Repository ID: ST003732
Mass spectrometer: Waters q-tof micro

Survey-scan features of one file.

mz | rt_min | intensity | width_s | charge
899.552 | 4.10 | 1.4e3 | 4 | -
605.317 | 4.11 | 8.6e3 | 2 | 1
792.542 | 4.11 | 7.7e3 | 2 | -
762.601 | 4.11 | 5.2e3 | 4 | 1
812.549 | 4.11 | 4.6e3 | 4 | -
872.570 | 4.11 | 2.1e3 | 3 | -
417.156 | 4.11 | 1.8e3 | 1 | -
622.479 | 4.11 | 1.6e3 | 2 | -
708.265 | 4.11 | 6.1e3 | 3 | 1
914.608 | 4.11 | 1.6e3 | 1 | -
338.342 | 4.11 | 3.6e3 | 6 | 1
623.493 | 4.11 | 1.8e3 | 3 | -
713.554 | 4.12 | 2.8e3 | 3 | -
834.511 | 4.12 | 1.4e3 | 4 | -
882.570 | 4.12 | 1.4e3 | 2 | -
409.383 | 4.12 | 4.2e3 | 2 | 1
861.612 | 4.12 | 2.0e3 | 3 | -
848.538 | 4.12 | 1.6e3 | 6 | -
880.590 | 4.12 | 9.4e3 | 8 | 1
898.556 | 4.12 | 2.7e3 | 6 | 1
191.180 | 4.12 | 2.7e3 | 2 | -
714.542 | 4.13 | 5.2e3 | 2 | -
872.542 | 4.13 | 3.2e3 | 3 | -
679.556 | 4.13 | 1.8e3 | 5 | -
787.529 | 4.13 | 1.6e3 | 1 | -
760.597 | 4.13 | 1.4e3 | 2 | 1
615.535 | 4.13 | 4.4e3 | 3 | 1
786.516 | 4.13 | 3.1e3 | 2 | -
818.553 | 4.13 | 1.4e3 | 3 | 1
551.505 | 4.13 | 6.0e3 | 3 | 1
760.523 | 4.13 | 3.8e3 | 3 | 1
738.535 | 4.13 | 3.2e3 | 1 | -
816.600 | 4.13 | 2.1e3 | 2 | -
587.450 | 4.13 | 2.0e3 | 3 | -
775.542 | 4.13 | 1.7e3 | 3 | 1
818.586 | 4.14 | 4.0e3 | 2 | -
544.459 | 4.14 | 1.7e3 | 3 | 1
789.561 | 4.14 | 7.1e3 | 2 | -
814.572 | 4.14 | 5.3e3 | 5 | 1
678.541 | 4.14 | 3.2e3 | 4 | -
885.551 | 4.14 | 3.0e3 | 3 | 1
860.534 | 4.14 | 2.7e3 | 3 | -
715.544 | 4.14 | 2.0e3 | 2 | -
840.572 | 4.14 | 1.5e3 | 2 | -
808.506 | 4.14 | 1.4e3 | 1 | -
586.440 | 4.15 | 6.2e3 | 2 | 1
720.548 | 4.15 | 4.2e3 | 2 | -
857.586 | 4.15 | 4.1e3 | 2 | -
676.526 | 4.15 | 3.7e3 | 2 | 1
750.550 | 4.15 | 3.6e3 | 2 | -
774.549 | 4.15 | 3.0e3 | 2 | -
859.529 | 4.15 | 2.9e3 | 3 | -
822.543 | 4.15 | 2.6e3 | 2 | -
776.578 | 4.15 | 1.9e3 | 4 | -
812.531 | 4.15 | 6.1e3 | 3 | 1
786.506 | 4.15 | 6.1e3 | 2 | 1
753.561 | 4.16 | 3.3e3 | 2 | -
882.609 | 4.16 | 2.1e3 | 5 | -
744.483 | 4.16 | 2.0e3 | 4 | 1
930.611 | 4.17 | 9.8e3 | 3 | 1
623.504 | 4.17 | 6.4e3 | 2 | 1
649.519 | 4.17 | 6.1e3 | 3 | 1
925.522 | 4.17 | 2.6e3 | 3 | -
641.555 | 4.17 | 2.2e3 | 3 | 1
793.544 | 4.17 | 4.0e3 | 2 | -
798.599 | 4.17 | 1.7e3 | 3 | -
812.598 | 4.17 | 2.5e3 | 3 | -
816.555 | 4.18 | 6.1e3 | 2 | 1
583.327 | 4.18 | 2.8e3 | 3 | 1
707.470 | 4.18 | 1.4e3 | 2 | 2
361.277 | 4.18 | 1.4e3 | 3 | -
341.306 | 4.18 | 5.8e3 | 3 | -
707.035 | 4.18 | 3.9e3 | 1 | -
645.546 | 4.18 | 2.2e3 | 2 | 1
707.173 | 4.19 | 4.3e3 | 1 | -
702.540 | 4.19 | 2.9e3 | 2 | -
842.570 | 4.19 | 1.9e3 | 2 | -
891.593 | 4.19 | 1.5e3 | 1 | -
703.246 | 4.19 | 1.8e3 | 2 | -
371.262 | 4.19 | 1.8e3 | 3 | 2
703.325 | 4.19 | 1.5e3 | 2 | -
704.636 | 4.20 | 4.1e3 | 2 | -
704.358 | 4.20 | 3.1e3 | 2 | -
704.714 | 4.20 | 2.3e3 | 2 | -
688.498 | 4.20 | 2.0e3 | 4 | -
862.629 | 4.20 | 7.7e3 | 3 | 1
705.352 | 4.20 | 4.2e3 | 2 | -
685.568 | 4.20 | 3.0e3 | 3 | 1
930.593 | 4.20 | 2.0e3 | 2 | -
798.593 | 4.20 | 1.9e3 | 4 | -
264.270 | 4.20 | 1.4e3 | 2 | -
371.268 | 4.20 | 1.4e3 | 4 | 2
704.837 | 4.20 | 3.7e3 | 2 | -
774.548 | 4.20 | 2.0e3 | 3 | -
844.619 | 4.20 | 1.8e3 | 2 | 1
705.296 | 4.20 | 1.5e3 | 2 | -
703.209 | 4.21 | 2.1e3 | 2 | -
847.601 | 4.21 | 1.7e3 | 3 | -
770.507 | 4.21 | 1.6e3 | 1 | -
492.479 | 4.22 | 6.4e3 | 3 | 1
793.550 | 4.22 | 2.0e3 | 1 | -
748.530 | 4.22 | 1.0e4 | 7 | -
782.853 | 4.22 | 3.3e3 | 1 | -
745.559 | 4.22 | 2.6e3 | 6 | -
704.508 | 4.22 | 1.5e3 | 1 | -
718.551 | 4.22 | 1.7e3 | 2 | -
691.549 | 4.22 | 1.7e3 | 1 | -
804.554 | 4.23 | 8.5e3 | 3 | 1
737.565 | 4.23 | 3.0e3 | 2 | -
734.353 | 4.24 | 8.9e3 | 2 | -
733.845 | 4.24 | 4.7e3 | 2 | 1
733.352 | 4.24 | 2.6e3 | 2 | -
703.501 | 4.24 | 2.0e3 | 1 | -
733.619 | 4.24 | 5.3e3 | 4 | -
792.613 | 4.25 | 3.2e3 | 2 | -
758.486 | 4.25 | 2.5e3 | 2 | -
732.286 | 4.25 | 2.0e3 | 3 | 1
758.383 | 4.25 | 1.6e3 | 2 | -
717.564 | 4.25 | 4.7e3 | 6 | -
890.606 | 4.25 | 1.6e3 | 2 | -
733.485 | 4.25 | 1.5e3 | 7 | -
830.570 | 4.26 | 8.9e3 | 5 | 1
768.573 | 4.26 | 5.7e3 | 2 | -
758.478 | 4.26 | 3.5e3 | 2 | 1
752.533 | 4.26 | 3.4e3 | 4 | -
759.380 | 4.26 | 1.8e3 | 1 | -
771.572 | 4.26 | 3.7e3 | 3 | -
752.524 | 4.26 | 2.7e3 | 2 | -
769.588 | 4.26 | 2.4e3 | 2 | -
580.551 | 4.26 | 1.4e3 | 2 | -
759.084 | 4.26 | 5.7e3 | 1 | -
759.230 | 4.26 | 4.1e3 | 2 | 1
760.391 | 4.26 | 1.8e3 | 1 | -
769.598 | 4.26 | 1.5e3 | 4 | -
551.505 | 4.27 | 9.2e3 | 2 | 1
740.532 | 4.27 | 6.4e3 | 3 | -
758.634 | 4.27 | 5.6e3 | 8 | -
743.578 | 4.27 | 3.8e3 | 4 | -
339.290 | 4.27 | 2.4e3 | 3 | -
778.563 | 4.27 | 1.6e3 | 3 | -
759.386 | 4.27 | 1.6e3 | 1 | -
536.504 | 4.27 | 7.4e3 | 2 | 1
630.553 | 4.27 | 6.1e3 | 6 | -
339.297 | 4.27 | 1.9e3 | 2 | -
862.613 | 4.27 | 1.7e3 | 1 | -
817.556 | 4.27 | 4.1e3 | 4 | -
907.611 | 4.27 | 1.6e3 | 3 | 1
768.576 | 4.28 | 5.9e3 | 1 | -
775.546 | 4.28 | 3.2e3 | 4 | -
885.619 | 4.28 | 2.3e3 | 3 | -
794.597 | 4.28 | 2.1e3 | 2 | -
865.568 | 4.28 | 1.9e3 | 5 | -
806.624 | 4.28 | 1.9e3 | 1 | -
756.551 | 4.28 | 1.0e4 | 6 | 1
771.516 | 4.28 | 8.1e3 | 3 | 1
858.598 | 4.28 | 2.8e3 | 3 | 1
774.533 | 4.28 | 2.1e3 | 1 | -
796.523 | 4.29 | 6.1e3 | 6 | 1
771.581 | 4.29 | 3.4e3 | 1 | -
807.595 | 4.29 | 3.2e3 | 1 | -
641.545 | 4.29 | 1.6e3 | 2 | -
631.554 | 4.29 | 1.5e3 | 5 | -
812.546 | 4.29 | 3.9e3 | 8 | -
770.509 | 4.29 | 6.7e3 | 3 | -
856.581 | 4.29 | 2.4e3 | 7 | 1
1146.345 | 4.29 | 1.8e3 | 2 | -
732.467 | 4.30 | 3.3e3 | 5 | -
728.533 | 4.30 | 3.1e3 | 2 | -
702.544 | 4.30 | 2.6e3 | 3 | -
885.547 | 4.30 | 1.6e3 | 3 | 1
730.581 | 4.30 | 1.1e4 | 2 | 1
1133.821 | 4.30 | 3.4e3 | 3 | 1
661.528 | 4.30 | 2.8e3 | 2 | 1
856.592 | 4.30 | 2.3e3 | 2 | -
848.544 | 4.30 | 2.1e3 | 4 | 1
726.549 | 4.30 | 2.0e3 | 2 | -
719.556 | 4.30 | 2.0e3 | 1 | -
714.541 | 4.30 | 6.7e3 | 2 | 1
862.626 | 4.30 | 5.7e3 | 2 | -
823.541 | 4.30 | 1.9e3 | 1 | -
794.551 | 4.30 | 1.5e3 | 2 | -
846.603 | 4.31 | 9.3e3 | 3 | 1
884.617 | 4.31 | 6.9e3 | 3 | 1
639.573 | 4.31 | 2.9e3 | 3 | -
1134.325 | 4.31 | 2.1e3 | 3 | -
765.046 | 4.31 | 1.4e3 | 2 | -
698.510 | 4.31 | 1.4e3 | 4 | -
816.555 | 4.31 | 6.7e3 | 2 | -
1146.332 | 4.31 | 2.1e3 | 4 | 2
771.566 | 4.31 | 4.0e3 | 1 | -
758.482 | 4.31 | 2.8e3 | 3 | -
718.545 | 4.31 | 2.7e3 | 2 | 1
813.547 | 4.31 | 2.3e3 | 4 | -
789.551 | 4.31 | 2.0e3 | 3 | -
613.555 | 4.31 | 1.9e3 | 3 | -
641.552 | 4.31 | 1.8e3 | 1 | -
733.350 | 4.31 | 1.6e3 | 2 | -
900.605 | 4.31 | 1.4e3 | 3 | -
733.058 | 4.32 | 4.9e3 | 4 | -
724.531 | 4.32 | 3.4e3 | 3 | -
